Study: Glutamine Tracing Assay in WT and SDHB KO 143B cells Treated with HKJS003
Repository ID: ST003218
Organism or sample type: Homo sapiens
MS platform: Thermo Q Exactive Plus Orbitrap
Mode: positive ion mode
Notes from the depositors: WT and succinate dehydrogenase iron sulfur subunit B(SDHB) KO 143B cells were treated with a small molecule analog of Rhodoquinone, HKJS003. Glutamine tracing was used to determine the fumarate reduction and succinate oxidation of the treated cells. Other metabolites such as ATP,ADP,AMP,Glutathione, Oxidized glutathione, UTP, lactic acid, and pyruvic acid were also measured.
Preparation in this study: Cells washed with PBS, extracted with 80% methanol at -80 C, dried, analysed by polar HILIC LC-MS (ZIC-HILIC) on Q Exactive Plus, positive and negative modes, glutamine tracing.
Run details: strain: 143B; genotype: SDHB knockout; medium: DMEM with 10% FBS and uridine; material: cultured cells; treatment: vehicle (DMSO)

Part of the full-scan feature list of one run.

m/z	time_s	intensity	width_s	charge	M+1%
98.097	4	2.7e5	10	-	-
128.144	4	1.8e5	4	-	-
83.086	4	1.1e5	12	-	-
95.086	4	6.4e4	15	-	-
126.128	6	1.4e5	10	-	-
81.070	6	9.4e4	10	-	-
168.175	6	3.6e4	10	-	-
114.128	9	7.1e4	75	-	-
164.144	9	2.8e4	10	-	-
121.088	10	2.4e4	7	-	-
153.091	13	2.4e4	13	-	-
113.060	15	2.6e4	34	-	-
251.201	16	3.6e4	76	-	-
168.102	18	3.0e4	12	-	-
74.100	21	5.2e4	7	-	-
118.091	21	4.1e4	18	-	-
476.324	21	2.5e4	28	-	-
75.100	22	2.9e5	18	-	-
154.990	22	2.7e4	19	-	-
104.107	23	5.6e5	9	-	-
87.056	23	2.9e4	105	-	-
105.045	25	8.4e4	13	-	-
118.091	28	4.0e4	9	-	-
244.191	28	2.4e4	85	-	-
147.055	29	3.1e4	73	-	-
246.109	29	2.5e4	9	-	-
121.088	31	2.4e4	26	-	-
124.059	31	2.3e4	73	-	-
118.091	32	4.1e4	9	-	-
105.074	32	2.6e4	20	-	-
184.133	32	2.3e4	20	-	-
130.154	34	8.7e4	18	-	-
154.134	34	2.8e4	25	-	-
126.055	35	2.3e4	12	-	-
118.083	37	4.3e4	18	-	-
114.067	38	5.7e5	29	-	-
95.061	38	3.1e5	20	-	-
405.200	38	2.4e4	15	-	-
118.091	40	4.5e4	12	-	-
172.146	40	2.7e4	13	-	-
644.495	40	2.3e4	18	-	-
120.066	41	2.5e4	45	-	-
272.258	41	2.4e4	31	-	-
163.076	42	2.5e4	86	-	-
91.055	44	8.1e4	47	-	-
123.092	47	2.9e4	29	-	-
306.300	47	2.6e4	75	-	-
138.055	47	2.5e4	31	-	-
422.258	47	2.3e4	9	-	-
136.062	48	5.3e5	28	-	-
118.091	48	4.8e4	20	-	-
140.118	48	2.8e4	9	-	-
101.060	48	2.5e4	56	-	-
154.990	50	3.9e5	9	-	-
130.155	50	1.3e5	10	-	-
105.063	50	3.4e4	82	-	-
394.210	50	2.6e4	38	-	-
369.384	50	2.4e4	18	-	-
166.123	51	2.4e4	25	-	-
81.045	53	2.3e5	60	-	-
128.954	53	2.0e5	20	-	-
130.169	53	5.6e4	31	-	-
208.133	53	2.6e4	28	-	-
118.082	54	4.1e4	13	-	-
458.348	54	2.7e4	23	-	-
586.466	57	2.4e4	9	-	-
130.180	59	2.9e4	19	-	-
202.108	59	2.4e4	75	-	-
105.045	60	8.8e4	22	-	-
118.091	60	4.5e4	28	-	-
180.129	60	2.8e4	19	-	-
130.139	60	2.6e4	13	-	-
139.988	60	2.5e4	35	-	-
473.305	62	2.8e4	86	-	-
222.149	62	2.8e4	86	-	-
644.495	62	2.4e4	9	-	-
130.111	63	3.2e4	59	-	-
326.378	63	3.2e4	57	-	-
678.479	63	3.0e4	53	-	-
154.134	63	2.8e4	18	-	-
133.086	63	2.5e4	28	-	-
130.154	64	1.8e5	9	-	-
131.165	64	9.0e4	67	-	-
130.166	64	7.2e4	44	-	-
166.123	64	3.2e4	45	-	-
104.071	66	3.0e5	18	-	-
156.113	67	3.1e4	67	-	-
168.102	67	2.4e4	45	-	-
130.154	69	1.8e5	47	-	-
130.143	69	4.6e4	29	-	-
130.173	69	3.5e4	42	-	-
130.207	69	2.9e4	54	-	-
192.122	69	2.5e4	42	-	-
130.155	70	1.7e5	16	-	-
132.166	70	9.1e4	60	-	-
130.146	70	4.7e4	37	-	-
130.175	70	3.2e4	42	-	-
150.113	70	2.6e4	31	-	-
285.181	70	2.5e4	50	-	-
130.164	72	1.9e5	50	-	-
131.156	72	9.5e4	53	-	-
130.167	72	5.0e4	56	-	-
150.078	72	2.9e4	53	-	-
107.071	72	2.5e4	56	-	-
135.081	72	2.3e4	34	-	-
104.107	73	5.7e5	18	-	-
136.062	73	5.6e5	28	-	-
154.990	73	4.3e5	4	-	-
158.173	73	2.4e5	60	-	-
168.069	73	7.9e4	6	-	-
369.384	73	3.1e4	20	-	-
149.060	73	3.0e4	83	-	-
343.131	73	2.9e4	29	-	-
314.325	73	2.5e4	51	-	-
172.146	73	2.4e4	15	-	-
412.190	73	2.4e4	42	-	-
196.126	73	2.3e4	13	-	-
251.185	75	2.9e4	61	-	-
182.118	75	2.5e4	51	-	-
140.127	75	2.5e4	53	-	-
136.076	76	3.8e4	107	-	-
153.091	76	2.7e4	88	-	-
149.082	76	2.5e4	7	-	-
206.191	76	2.4e4	28	-	-
125.038	78	2.6e4	45	-	-
105.045	79	8.3e4	23	-	-
118.082	79	5.1e4	19	-	-
398.174	79	3.3e4	91	-	-
94.046	79	3.0e4	53	-	-
198.113	79	2.8e4	63	-	-
88.073	79	2.8e4	34	-	-
334.303	79	2.7e4	31	-	-
324.217	81	3.0e4	32	-	-
213.233	82	2.4e4	22	-	-
72.081	83	2.0e5	13	-	-
644.495	83	2.5e4	16	-	-
89.073	83	2.4e4	12	-	-
200.201	85	2.8e4	35	-	-
121.088	85	2.5e4	35	-	-
107.967	86	8.2e4	86	-	-
208.133	86	3.0e4	40	-	-
126.055	86	2.6e4	59	-	-
175.090	86	2.3e4	34	-	-
116.053	88	9.1e4	58	-	-
255.196	88	3.7e4	50	-	-
78.956	88	2.6e4	41	-	-
158.986	89	3.2e4	89	-	-
615.487	89	3.2e4	94	-	-
114.055	89	3.0e4	35	-	-
138.103	89	2.5e4	23	-	-
127.073	89	2.4e4	12	-	-
458.348	89	2.3e4	31	-	-
118.091	91	4.3e4	22	-	-
406.263	91	3.4e4	82	-	-
269.248	91	2.8e4	25	-	-
113.060	91	2.5e4	23	-	-
88.079	91	2.3e4	19	-	-
167.082	92	2.9e4	13	-	-
205.086	92	2.8e4	18	-	-
100.040	94	2.3e4	29	-	-
405.200	95	3.2e4	57	-	-
226.180	95	3.0e4	23	-	-
168.069	97	2.9e4	25	-	-
214.180	97	2.6e4	31	-	-
257.149	98	2.9e4	26	-	-
160.076	98	2.8e4	38	-	-
180.130	98	2.6e4	40	-	-
209.165	98	2.5e4	28	-	-
343.131	98	2.4e4	22	-	-
305.269	98	2.3e4	16	-	-
206.154	100	1.2e5	57	-	-
133.086	100	2.8e4	18	-	-
564.359	100	2.7e4	70	-	-
185.165	100	2.4e4	60	-	-
123.092	100	2.4e4	16	-	-
150.128	100	2.3e4	16	-	-
237.196	101	2.4e5	65	-	-
128.954	101	2.4e5	50	-	-
91.055	101	9.6e4	44	-	-
251.201	101	2.9e4	20	-	-
156.113	101	2.6e4	22	-	-
138.055	101	2.6e4	9	-	-
235.081	101	2.5e4	64	-	-
121.088	101	2.5e4	13	-	-
319.055	101	2.3e4	13	-	-
225.173	102	3.3e4	76	-	-
132.081	102	2.9e4	53	-	-
387.137	102	2.5e4	53	-	-
144.102	104	3.4e4	40	-	-
124.041	104	2.5e4	18	-	-
238.200	105	4.3e4	39	-	-
537.377	105	2.5e4	16	-	-
214.253	105	2.4e4	12	-	-
74.099	107	4.1e4	18	-	-
129.139	107	3.1e4	41	-	-
175.131	107	2.5e4	20	-	-
119.049	107	2.4e4	26	-	-
182.191	108	4.2e4	16	-	-
118.091	108	4.2e4	10	-	-
178.131	108	3.0e4	28	-	-
